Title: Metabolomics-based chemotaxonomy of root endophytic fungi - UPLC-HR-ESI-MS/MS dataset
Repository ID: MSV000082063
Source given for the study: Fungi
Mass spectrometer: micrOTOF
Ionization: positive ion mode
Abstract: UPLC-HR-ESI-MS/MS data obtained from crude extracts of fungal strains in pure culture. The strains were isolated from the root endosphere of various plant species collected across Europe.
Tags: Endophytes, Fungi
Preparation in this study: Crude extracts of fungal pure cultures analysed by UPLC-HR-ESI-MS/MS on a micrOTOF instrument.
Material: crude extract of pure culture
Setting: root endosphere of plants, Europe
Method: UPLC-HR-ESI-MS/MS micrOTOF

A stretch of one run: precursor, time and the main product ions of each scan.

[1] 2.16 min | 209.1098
[95.0375,65%]
[95.0437,68%]
[107.0467,76%]
[107.0533,85%]
[109.0602,68%]
[109.0668,62%]
[109.0934,97%]
[109.1000,88%]
[114.0844,71%]
[117.0474,79%]
[117.0543,88%]
[122.0608,65%]
[130.0820,79%]
[130.0893,100%]
[130.9672,68%]
[130.9745,82%]
[146.0294,79%]
[146.0371,82%]
[146.8518,79%]
[164.0840,82%]
[164.0921,82%]
[187.0363,76%]

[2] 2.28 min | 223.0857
[95.0437,66%]
[95.0499,100%]
[95.0561,70%]
[95.0623,62%]
[95.0685,72%]
[95.0747,53%]
[97.9634,89%]
[97.9697,70%]
[99.0729,57%]
[99.0792,58%]
[102.1239,55%]
[107.0861,55%]
[115.0293,55%]
[115.0361,64%]
[115.0429,64%]
[133.0761,66%]
[135.0468,68%]
[145.0564,57%]
[161.0555,55%]
[176.0585,60%]
[176.0669,57%]
[189.0830,58%]

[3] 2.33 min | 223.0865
[97.9634,83%]
[97.9697,61%]
[98.9591,61%]
[101.0549,76%]
[108.1072,68%]
[109.1000,61%]
[112.9746,71%]
[112.9814,83%]
[131.0835,80%]
[133.0761,71%]
[133.0835,73%]
[133.0908,61%]
[133.0981,68%]
[146.9980,93%]
[147.0057,90%]
[148.9758,63%]
[153.1047,76%]
[159.0147,63%]
[165.0617,73%]
[165.0698,80%]
[179.0798,100%]
[179.0883,90%]

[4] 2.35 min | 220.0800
[95.0747,39%]
[95.0809,72%]
[95.0871,65%]
[95.0932,35%]
[99.0286,29%]
[99.0349,50%]
[99.0413,45%]
[99.0476,29%]
[99.0665,57%]
[99.0729,100%]
[99.0792,100%]
[99.0855,59%]
[99.0918,29%]
[119.0762,39%]
[119.0831,37%]
[127.0289,58%]
[127.0361,62%]
[127.0433,30%]
[135.0837,30%]
[138.0524,30%]
[143.0820,30%]
[145.0640,30%]

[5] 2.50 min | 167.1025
[95.0375,38%]
[95.0437,87%]
[95.0499,100%]
[95.0561,75%]
[95.0623,34%]
[99.0349,30%]
[99.0413,25%]
[103.0373,21%]
[103.0438,40%]
[103.0502,45%]
[103.0567,27%]
[105.0585,38%]
[105.0650,83%]
[105.0715,82%]
[105.0780,39%]
[106.0372,19%]
[106.0437,25%]
[115.0565,22%]
[119.0485,22%]
[119.0554,25%]
[121.0944,27%]
[121.1014,26%]

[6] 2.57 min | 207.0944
[95.0437,52%]
[95.0499,100%]
[95.0561,99%]
[95.0623,58%]
[96.0929,38%]
[99.0349,62%]
[99.0413,74%]
[99.0476,50%]
[100.9209,44%]
[100.9273,44%]
[103.0051,38%]
[106.0633,41%]
[106.0699,40%]
[121.0245,41%]
[121.0315,41%]
[126.9788,38%]
[134.0523,38%]
[139.0017,38%]
[139.0092,45%]
[144.9952,41%]
[145.0028,38%]
[165.9931,54%]

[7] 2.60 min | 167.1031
[95.0251,20%]
[95.0313,44%]
[95.0375,42%]
[95.0437,22%]
[96.0618,24%]
[99.0286,25%]
[107.0467,100%]
[107.0796,36%]
[131.0690,29%]

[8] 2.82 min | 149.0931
[125.1392,29%]
[133.0541,67%]
[133.0615,100%]
[133.0688,64%]
[133.0761,21%]

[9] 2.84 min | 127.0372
[125.0965,100%]

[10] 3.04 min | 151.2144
[105.0715,100%]
[106.0699,48%]
[107.0861,45%]
[109.0602,36%]
[116.0464,52%]
[119.0415,31%]

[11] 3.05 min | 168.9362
[95.0437,12%]
[95.0499,9%]
[95.0870,9%]
[95.0932,9%]
[96.0867,11%]
[96.0929,9%]
[105.0650,100%]
[106.0633,19%]
[106.0960,11%]
[107.0861,12%]
[109.0734,16%]
[109.1000,34%]
[110.0973,12%]
[115.0565,13%]
[124.0970,9%]
[133.0908,12%]
[158.1270,14%]

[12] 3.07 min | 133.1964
[103.0502,100%]
[103.0567,95%]
